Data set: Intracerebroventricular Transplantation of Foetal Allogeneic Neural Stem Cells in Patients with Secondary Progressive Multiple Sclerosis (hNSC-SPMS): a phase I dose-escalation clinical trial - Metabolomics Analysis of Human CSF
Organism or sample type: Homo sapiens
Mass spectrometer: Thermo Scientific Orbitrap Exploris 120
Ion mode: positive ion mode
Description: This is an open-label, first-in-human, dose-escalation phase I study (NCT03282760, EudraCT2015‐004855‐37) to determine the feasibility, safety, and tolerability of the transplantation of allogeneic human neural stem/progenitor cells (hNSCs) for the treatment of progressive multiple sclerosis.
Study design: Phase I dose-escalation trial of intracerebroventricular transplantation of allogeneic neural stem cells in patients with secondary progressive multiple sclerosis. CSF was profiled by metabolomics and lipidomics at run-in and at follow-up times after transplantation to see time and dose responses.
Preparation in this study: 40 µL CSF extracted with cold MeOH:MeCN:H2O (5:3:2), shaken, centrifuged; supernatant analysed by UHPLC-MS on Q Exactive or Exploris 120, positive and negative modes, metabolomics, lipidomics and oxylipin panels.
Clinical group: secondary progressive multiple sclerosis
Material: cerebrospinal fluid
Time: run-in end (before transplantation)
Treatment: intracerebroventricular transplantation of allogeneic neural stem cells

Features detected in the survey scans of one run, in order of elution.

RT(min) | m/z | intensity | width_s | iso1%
0.06 | 171.1015 | 4.8e4 | 8 | -
0.06 | 169.9773 | 4.7e4 | 21 | -
0.06 | 431.2091 | 4.6e4 | 4 | -
0.06 | 122.9639 | 4.5e4 | 2 | -
0.07 | 161.9696 | 2.1e5 | 15 | -
0.07 | 235.9598 | 1.0e5 | 2 | -
0.07 | 127.9795 | 5.5e4 | 5 | -
0.07 | 183.0215 | 5.4e4 | 4 | -
0.07 | 114.0216 | 4.9e4 | 4 | -
0.07 | 132.9770 | 4.4e4 | 11 | -
0.07 | 108.0151 | 2.4e5 | 6 | -
0.07 | 300.0552 | 8.7e4 | 1 | -
0.07 | 295.8831 | 6.1e4 | 8 | -
0.07 | 67.9959 | 6.0e4 | 8 | -
0.07 | 102.1279 | 5.9e4 | 12 | -
0.07 | 72.9371 | 5.5e4 | 4 | -
0.07 | 160.0055 | 5.4e4 | 10 | -
0.08 | 115.9642 | 4.3e5 | 2 | -
0.08 | 69.4950 | 5.1e4 | 4 | -
0.08 | 112.0209 | 4.6e4 | 6 | -
0.08 | 143.9590 | 2.0e5 | 5 | -
0.08 | 112.5198 | 1.4e5 | 8 | -
0.08 | 78.5005 | 8.2e4 | 3 | -
0.08 | 79.9967 | 6.3e4 | 14 | -
0.08 | 467.8015 | 5.9e4 | 15 | -
0.08 | 102.0916 | 4.8e4 | 2 | -
0.08 | 249.9572 | 8.9e4 | 2 | -
0.08 | 125.5296 | 5.0e4 | 5 | -
0.08 | 114.0167 | 4.7e4 | 4 | -
0.09 | 201.9725 | 6.2e4 | 13 | -
0.10 | 110.0602 | 6.2e4 | 13 | -
0.10 | 611.1687 | 4.7e4 | 30 | -
0.11 | 181.9959 | 9.3e4 | 5 | -
0.12 | 115.9642 | 3.3e5 | 5 | -
0.12 | 101.0599 | 5.9e4 | 6 | -
0.12 | 122.0683 | 4.9e4 | 8 | -
0.12 | 101.0118 | 1.5e5 | 5 | -
0.12 | 111.0442 | 4.7e4 | 2 | -
0.12 | 340.2847 | 4.5e4 | 15 | -
0.12 | 466.8175 | 4.5e4 | 8 | -
0.13 | 98.0603 | 4.5e4 | 5 | -
0.13 | 68.9935 | 6.9e5 | 4 | -
0.13 | 107.0199 | 2.3e5 | 4 | -
0.13 | 485.8121 | 8.2e4 | 5 | -
0.13 | 73.5319 | 6.5e4 | 3 | -
0.14 | 98.0162 | 1.1e5 | 8 | -
0.14 | 390.1116 | 4.5e4 | 2 | -
0.14 | 100.0140 | 3.2e5 | 7 | -
0.14 | 353.2664 | 5.9e4 | 31 | -
0.14 | 135.9702 | 4.6e4 | 4 | -
0.14 | 69.9938 | 4.5e4 | 2 | -
0.15 | 119.0295 | 1.5e5 | 4 | -
0.15 | 160.0968 | 4.7e4 | 21 | -
0.15 | 158.0029 | 4.7e5 | 33 | -
0.15 | 181.9959 | 5.6e4 | 9 | -
0.15 | 270.2145 | 5.2e4 | 15 | -
0.16 | 143.9590 | 1.5e5 | 5 | -
0.16 | 523.0977 | 4.5e4 | 8 | -
0.17 | 311.2217 | 4.6e4 | 26 | -
0.17 | 669.1562 | 5.0e4 | 4 | -
0.18 | 107.0199 | 2.1e5 | 25 | -
0.18 | 226.9545 | 4.9e4 | 2 | -
0.18 | 390.1117 | 4.5e4 | 9 | -
0.19 | 101.0118 | 1.2e5 | 8 | -
0.19 | 356.0696 | 4.9e4 | 21 | -
0.20 | 108.5177 | 1.7e5 | 25 | -
0.21 | 112.5198 | 8.5e4 | 9 | -
0.21 | 87.5050 | 5.0e4 | 7 | -
0.21 | 100.9320 | 4.6e4 | 4 | -
0.22 | 127.0391 | 3.9e5 | 12 | -
0.22 | 119.0294 | 1.1e5 | 2 | -
0.22 | 170.0812 | 4.7e4 | 23 | -
0.22 | 78.5003 | 4.5e4 | 4 | -
0.24 | 87.5058 | 6.5e4 | 2 | -
0.24 | 243.1955 | 4.7e4 | 34 | -
0.25 | 115.9642 | 3.0e5 | 4 | -
0.25 | 73.0647 | 5.5e4 | 11 | -
0.26 | 100.0141 | 2.7e5 | 6 | -
0.26 | 113.0295 | 6.2e4 | 5 | -
0.26 | 103.5091 | 5.3e4 | 2 | -
0.26 | 116.0528 | 4.7e4 | 27 | -
0.26 | 68.9935 | 5.9e5 | 8 | -
0.26 | 148.0185 | 6.5e4 | 18 | -
0.27 | 98.0161 | 8.5e4 | 4 | -
0.27 | 125.5356 | 6.0e4 | 6 | -
0.28 | 78.5005 | 5.3e4 | 2 | -
0.28 | 90.5071 | 7.7e5 | 4 | -
0.29 | 127.0755 | 5.0e4 | 31 | -
0.29 | 129.0660 | 4.7e4 | 26 | -
0.30 | 303.8838 | 9.7e4 | 23 | -
0.30 | 225.2213 | 4.7e4 | 26 | -
0.31 | 149.9559 | 1.3e5 | 22 | -
0.31 | 181.9957 | 5.1e4 | 2 | -
0.31 | 110.5417 | 4.8e4 | 11 | -
0.31 | 156.0655 | 4.6e4 | 14 | -
0.32 | 150.0142 | 4.4e4 | 26 | -
0.33 | 143.9589 | 1.3e5 | 2 | -
0.33 | 113.0293 | 5.2e4 | 2 | -
0.34 | 68.9935 | 4.9e5 | 3 | -
0.34 | 119.0295 | 1.2e5 | 2 | -
